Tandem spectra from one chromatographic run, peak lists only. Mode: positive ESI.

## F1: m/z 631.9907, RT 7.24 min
strong (>30%): 328.9953
medium (5-30%): 261.0078 289.0012 323.9801 478.9881 479.9880
weak (<5%): 325.9768

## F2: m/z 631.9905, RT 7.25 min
strong (>30%): 328.9953
medium (5-30%): 261.0079 289.0018 323.9801 478.9886
weak (<5%): 325.9778 347.0072

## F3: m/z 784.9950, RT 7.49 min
strong (>30%): 261.0077 289.0022 478.9894 479.9881
medium (5-30%): 306.0068 310.9909 325.9868 614.9436 631.9914 632.9891 650.9670
weak (<5%): 259.0105 311.9927 334.9930 344.9597

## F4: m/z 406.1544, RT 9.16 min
strong (>30%): 105.0697 106.9983 121.0648 360.9933
medium (5-30%): 124.9917 144.0251 185.0122 255.9938 299.9646 345.9696

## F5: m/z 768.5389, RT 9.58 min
strong (>30%): 376.2602 398.2420
medium (5-30%): 393.2862 395.2336 404.2396 582.8586

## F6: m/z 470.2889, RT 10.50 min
strong (>30%): 329.2694
medium (5-30%): 83.0850 470.2883
weak (<5%): 111.1165

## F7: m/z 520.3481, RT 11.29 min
strong (>30%): 126.0550 138.0552 204.0872
medium (5-30%): 84.0441 98.0600 144.0657 168.0660 186.0766
weak (<5%): 96.0439

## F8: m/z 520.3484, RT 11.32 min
strong (>30%): 126.0548 138.0550 204.0871
medium (5-30%): 84.0438 98.0603 144.0658 186.0762
weak (<5%): 96.0449

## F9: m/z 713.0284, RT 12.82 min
strong (>30%): 369.2619
medium (5-30%): 366.2545 539.3889
weak (<5%): 329.2359

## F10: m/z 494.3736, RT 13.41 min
strong (>30%): 112.0283 223.0494 336.2426
medium (5-30%): 85.1011 131.0019 224.1358 281.1793 299.1907 373.2262 494.3725
weak (<5%): 71.0856

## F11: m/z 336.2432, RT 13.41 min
strong (>30%): 112.0283 131.0018 224.1351 281.1794 336.2427
medium (5-30%): 71.0856 84.0139 90.0149 95.0853 103.0227

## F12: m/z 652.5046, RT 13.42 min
strong (>30%): 224.1358 336.2429 339.2511 494.3730
medium (5-30%): 112.0281
weak (<5%): 223.0494 373.2270

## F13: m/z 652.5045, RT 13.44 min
strong (>30%): 224.1357 336.2430 339.2511 494.3728
medium (5-30%): 112.0281
weak (<5%): 373.2264

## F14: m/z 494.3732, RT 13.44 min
strong (>30%): 112.0282 223.0493 336.2425
medium (5-30%): 95.0852 121.0338 131.0020 224.1358 281.1799 373.2271 494.3740
weak (<5%): 81.0700

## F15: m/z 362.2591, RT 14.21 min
strong (>30%): 112.0283 131.0018 223.0493 307.1965 325.2062 362.2585
medium (5-30%): 83.0854 121.0335

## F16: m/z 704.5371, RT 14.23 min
strong (>30%): 362.2588 365.2665
medium (5-30%): 237.1440 533.3954
weak (<5%): 307.1953 325.2057 381.2326

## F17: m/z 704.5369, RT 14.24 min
strong (>30%): 365.2668
medium (5-30%): 237.1433 362.2594 533.3956

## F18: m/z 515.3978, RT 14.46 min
strong (>30%): 112.0283 350.2582
medium (5-30%): 121.0332 223.0494 231.1437 295.1946 387.2420 515.3960
weak (<5%): 85.1009

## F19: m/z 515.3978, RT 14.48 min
strong (>30%): 112.0283 223.0495 231.1441 350.2582
medium (5-30%): 121.0338 295.1953 387.2437 515.3962
weak (<5%): 95.0854

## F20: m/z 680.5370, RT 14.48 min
strong (>30%): 231.1436 350.2587 353.2667 515.3960
medium (5-30%): 112.0283

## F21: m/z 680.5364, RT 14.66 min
strong (>30%): 350.2587 353.2667
medium (5-30%): 231.1436 515.3958

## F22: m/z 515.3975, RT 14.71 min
strong (>30%): 112.0285 231.1439 350.2589 515.3963
medium (5-30%): 85.1009 131.0014 223.0497 240.1490 295.1947 313.2060 387.2432
weak (<5%): 71.0853

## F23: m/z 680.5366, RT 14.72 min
strong (>30%): 350.2588 353.2668
medium (5-30%): 231.1441 515.3967
weak (<5%): 387.2430

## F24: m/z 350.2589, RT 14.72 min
strong (>30%): 112.0286 131.0018 295.1953 313.2063 331.2157 350.2585
medium (5-30%): 85.1014

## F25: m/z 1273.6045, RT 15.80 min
strong (>30%): 637.3066 638.3101 1273.6029
medium (5-30%): 581.2440

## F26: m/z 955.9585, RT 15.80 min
strong (>30%): 581.2434 637.3061
weak (<5%): 525.1813

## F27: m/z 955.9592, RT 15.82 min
strong (>30%): 581.2438 637.3061
weak (<5%): 525.1810

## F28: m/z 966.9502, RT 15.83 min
strong (>30%): 581.2441 637.3063 659.2879 966.9462
weak (<5%): 654.3337

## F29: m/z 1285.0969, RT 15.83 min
strong (>30%): 637.3060 659.2883 1273.6016
medium (5-30%): 581.2438 966.4451 1285.0939

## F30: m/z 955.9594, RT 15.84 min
strong (>30%): 581.2441 637.3056
weak (<5%): 525.1813

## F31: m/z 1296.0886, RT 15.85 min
strong (>30%): 659.2882 660.2917
medium (5-30%): 637.3074 661.2946 977.9371
weak (<5%): 1293.5891 1294.0967

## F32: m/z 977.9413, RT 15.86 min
strong (>30%): 659.2877 660.2915 977.9376
medium (5-30%): 637.3054
weak (<5%): 974.9378

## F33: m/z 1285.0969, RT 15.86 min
strong (>30%): 637.3059 659.2875 1273.6030
medium (5-30%): 581.2443 643.2950 966.9493 969.4370 977.4346 1285.0942

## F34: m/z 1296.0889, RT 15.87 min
strong (>30%): 659.2875 660.2907
medium (5-30%): 637.3055 661.2936 977.9368
weak (<5%): 975.4579 1293.5983 1294.1013

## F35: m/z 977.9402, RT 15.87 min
strong (>30%): 659.2875 660.2908 977.9365
medium (5-30%): 637.3061
weak (<5%): 974.9388

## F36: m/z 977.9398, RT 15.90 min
strong (>30%): 659.2869 660.2905 977.9384
medium (5-30%): 637.3060
weak (<5%): 975.4430

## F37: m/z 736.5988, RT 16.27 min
strong (>30%): 378.2899 381.2980
medium (5-30%): 557.4429
weak (<5%): 245.1592

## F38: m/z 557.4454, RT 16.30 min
strong (>30%): 112.0285 245.1595 378.2902 557.4435
medium (5-30%): 85.1009 323.2262 341.2370 415.2747
weak (<5%): 71.0852

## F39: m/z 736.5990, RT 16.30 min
strong (>30%): 378.2899 381.2979
medium (5-30%): 557.4431
weak (<5%): 245.1599

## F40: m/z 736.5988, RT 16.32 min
strong (>30%): 378.2900 381.2977
medium (5-30%): 557.4422
weak (<5%): 245.1597

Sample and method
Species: Burkholderia cenocepacia
Acquired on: impact II
Strain: J2315
Medium: SCFM2
Treatment: vehicle (DMSO)
Extract: ethyl acetate liquid-liquid
Time: 24 h
Title: Burkholderia trimethoprim SCFM2vsLB
